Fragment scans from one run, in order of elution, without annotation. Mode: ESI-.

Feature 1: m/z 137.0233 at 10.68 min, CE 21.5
93.033 100
137.023 93
70.898 38
70.902 18
108.020 14

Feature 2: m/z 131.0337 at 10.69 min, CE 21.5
113.925 100
99.924 29
87.044 16
131.034 11
85.064 7
98.938 4
65.006 3
113.024 3
124.888 3

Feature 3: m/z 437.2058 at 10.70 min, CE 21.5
112.984 100
71.076 29
71.079 16
71.071 12
272.205 9
155.193 9
89.085 8
68.994 8
96.128 7

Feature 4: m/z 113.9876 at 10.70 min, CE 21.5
68.994 100
69.998 83
97.930 48
113.988 22
69.901 21
101.893 2

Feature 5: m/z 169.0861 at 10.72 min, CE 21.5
125.096 100
169.086 50
97.064 9
125.060 8
164.906 6
56.971 5

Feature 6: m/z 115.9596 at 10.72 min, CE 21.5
99.924 100
70.698 11
115.960 4

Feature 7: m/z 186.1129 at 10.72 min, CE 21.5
186.113 100
125.096 64
158.892 21
71.077 13
71.072 13
142.897 10
71.080 8
59.079 4
169.085 4
127.888 4
99.925 4

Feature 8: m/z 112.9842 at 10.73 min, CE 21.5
68.994 100
112.984 9

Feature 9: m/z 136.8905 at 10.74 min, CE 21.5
136.891 100
93.033 19
70.051 13
70.056 4

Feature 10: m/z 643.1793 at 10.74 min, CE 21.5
158.975 100
115.919 40
100.932 22
80.021 5
220.150 5
385.038 4
78.036 4
101.855 4
331.733 4

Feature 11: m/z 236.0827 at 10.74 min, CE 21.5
178.040 100
176.024 69
69.946 59
69.951 31
174.009 28
103.919 26
236.082 23
91.930 21
190.928 17
197.984 10
218.094 9
87.924 9
117.982 9
204.988 8
60.049 7

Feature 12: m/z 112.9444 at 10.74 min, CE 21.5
68.994 100

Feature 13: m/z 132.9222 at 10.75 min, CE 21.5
115.919 100
132.922 22
100.932 9
116.919 5

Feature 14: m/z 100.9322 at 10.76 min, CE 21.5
100.932 100
83.929 1

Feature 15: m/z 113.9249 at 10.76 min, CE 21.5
113.925 100
68.994 23
69.998 22
97.930 13
54.074 1
91.054 1
81.083 1

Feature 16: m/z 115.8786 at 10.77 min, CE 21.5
99.924 100
70.899 11

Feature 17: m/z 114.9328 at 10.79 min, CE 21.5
114.933 100
99.924 79
97.930 10
68.994 9

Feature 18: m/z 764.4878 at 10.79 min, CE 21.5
764.488 100
279.233 80
277.217 74
84.946 6
504.273 4
168.006 3
415.225 3
413.209 3
502.258 3
484.247 3

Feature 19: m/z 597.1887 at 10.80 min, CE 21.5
158.974 100
115.919 47
100.932 15
112.984 13
125.096 8
193.075 7
64.938 7
53.006 6

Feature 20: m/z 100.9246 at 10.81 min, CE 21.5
100.932 100
99.924 29
100.925 24
100.899 1

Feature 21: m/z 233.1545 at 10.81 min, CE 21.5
233.154 100
83.049 1
134.018 1
199.955 1
119.078 1

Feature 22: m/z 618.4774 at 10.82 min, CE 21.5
618.477 100
218.064 1
135.121 1
241.243 1
239.175 1
290.236 1

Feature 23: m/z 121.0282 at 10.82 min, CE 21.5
121.028 100
94.028 3
85.875 3
55.912 2

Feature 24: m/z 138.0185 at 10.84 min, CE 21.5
138.018 100
108.020 8
96.072 3
82.999 3
83.004 3
111.008 3
127.117 3

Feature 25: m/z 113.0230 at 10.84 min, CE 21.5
68.994 100

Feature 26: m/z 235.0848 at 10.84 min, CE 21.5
145.016 100
146.959 84
90.932 76
103.918 41
128.985 37
178.040 35
102.932 31
62.093 23
229.125 21

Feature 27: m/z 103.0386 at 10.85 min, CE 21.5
57.033 100
100.924 70
103.039 43
99.925 29
59.049 21

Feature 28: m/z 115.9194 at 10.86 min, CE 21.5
115.919 100
99.924 12
69.472 4

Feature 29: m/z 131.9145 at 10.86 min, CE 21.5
115.919 100
100.932 7
99.924 6

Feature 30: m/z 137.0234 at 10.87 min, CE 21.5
137.023 100
93.033 100
108.021 15
56.978 12

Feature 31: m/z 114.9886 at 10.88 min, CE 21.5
99.924 100
97.930 11
68.994 9
71.074 3

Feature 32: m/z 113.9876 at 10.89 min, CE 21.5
68.994 100
69.998 85
97.930 43
69.902 23
113.988 15
57.033 4

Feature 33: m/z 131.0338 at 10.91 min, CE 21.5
113.925 100
99.924 30
87.044 13
70.932 9
85.064 5
98.938 5
131.034 5
70.936 5
82.917 3

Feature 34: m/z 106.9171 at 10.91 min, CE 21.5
106.917 100
70.897 76
65.997 37
89.924 21
78.908 19
62.087 19
53.006 18

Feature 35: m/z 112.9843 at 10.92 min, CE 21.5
68.994 100
112.984 9

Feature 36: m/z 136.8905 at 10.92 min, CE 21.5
136.891 100
93.033 15
93.044 2
57.903 2
64.907 2

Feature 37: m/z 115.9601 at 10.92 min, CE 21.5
99.924 100
69.461 22

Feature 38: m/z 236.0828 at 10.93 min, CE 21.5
178.040 100
176.024 58
103.919 41
91.930 21
236.083 19
174.009 17
190.927 12
107.925 10
145.929 10
87.923 10
194.035 9
154.078 8
174.073 7
52.072 7

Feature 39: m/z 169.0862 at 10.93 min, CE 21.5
125.096 100
169.086 46
71.049 12
125.060 11

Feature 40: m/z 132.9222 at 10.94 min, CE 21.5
115.919 100
132.922 19
100.932 10
116.920 4

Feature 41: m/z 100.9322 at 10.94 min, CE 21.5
100.932 100
99.924 24
100.925 22
100.966 1

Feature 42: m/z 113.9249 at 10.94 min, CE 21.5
113.925 100
68.994 26
69.998 23
97.930 12
104.907 1
59.048 1

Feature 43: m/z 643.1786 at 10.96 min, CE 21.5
158.974 100
115.919 43
100.932 17
228.874 5
346.920 5
294.909 4
250.985 4
146.920 4

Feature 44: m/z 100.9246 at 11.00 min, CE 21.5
100.925 100
70.505 7

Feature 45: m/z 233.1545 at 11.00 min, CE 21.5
233.154 100
83.048 1
188.943 1
190.782 1
50.895 1

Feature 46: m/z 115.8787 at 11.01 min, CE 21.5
99.924 100
115.879 6

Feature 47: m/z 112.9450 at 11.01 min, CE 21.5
68.994 100

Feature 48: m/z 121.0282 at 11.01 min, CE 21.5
121.028 100
94.028 7
100.924 3

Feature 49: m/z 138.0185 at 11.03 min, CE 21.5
138.018 100
108.020 11
94.036 3
51.028 2

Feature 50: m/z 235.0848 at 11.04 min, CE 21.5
145.016 100
90.932 72
173.011 56
146.959 46
102.932 30
106.927 28
128.985 27
103.919 23
176.025 22
51.038 21
129.049 20

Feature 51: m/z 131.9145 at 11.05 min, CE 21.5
115.919 100
100.932 6
99.924 6

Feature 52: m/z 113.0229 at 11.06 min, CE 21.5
68.994 100

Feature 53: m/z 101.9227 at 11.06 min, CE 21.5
99.924 100
101.923 72

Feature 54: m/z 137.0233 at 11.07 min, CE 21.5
137.023 100
93.033 95

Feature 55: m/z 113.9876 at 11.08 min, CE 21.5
68.994 100
69.998 90
97.930 49
113.988 18
69.900 17
69.904 7

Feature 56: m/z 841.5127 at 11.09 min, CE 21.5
841.514 100
781.521 4
715.547 1
386.757 1
520.566 1
279.232 1
270.979 1
328.993 1
211.835 1

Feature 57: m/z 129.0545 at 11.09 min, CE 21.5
99.924 100
85.028 36
129.055 31
84.984 25
84.937 25
57.033 15
70.068 12

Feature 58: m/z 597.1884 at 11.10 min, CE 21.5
158.974 100
115.919 46
71.075 22
100.932 13
71.079 10
112.984 9
413.064 6
71.082 6
200.007 6
296.720 6
349.659 5
108.922 5
538.157 5
65.956 5
226.866 5
87.056 5

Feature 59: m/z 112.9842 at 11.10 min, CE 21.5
68.994 100
112.984 10

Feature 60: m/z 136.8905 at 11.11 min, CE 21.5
136.891 100
93.033 16
70.054 12
70.050 2
52.988 2

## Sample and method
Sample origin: Solanum lycopersicum
Instrument: Thermo Q Exactive Plus Orbitrap
Preparation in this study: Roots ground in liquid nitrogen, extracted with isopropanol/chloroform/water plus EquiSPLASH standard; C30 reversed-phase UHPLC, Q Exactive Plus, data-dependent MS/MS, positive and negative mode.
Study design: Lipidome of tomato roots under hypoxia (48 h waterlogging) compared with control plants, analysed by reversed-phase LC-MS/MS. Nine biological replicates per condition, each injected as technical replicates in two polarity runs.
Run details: material: roots; strain: Moneymaker; extract: isopropanol/chloroform/methanol lipid extraction; treatment: hypoxia (48 h waterlogging); method: C30 reversed phase, negative mode
Data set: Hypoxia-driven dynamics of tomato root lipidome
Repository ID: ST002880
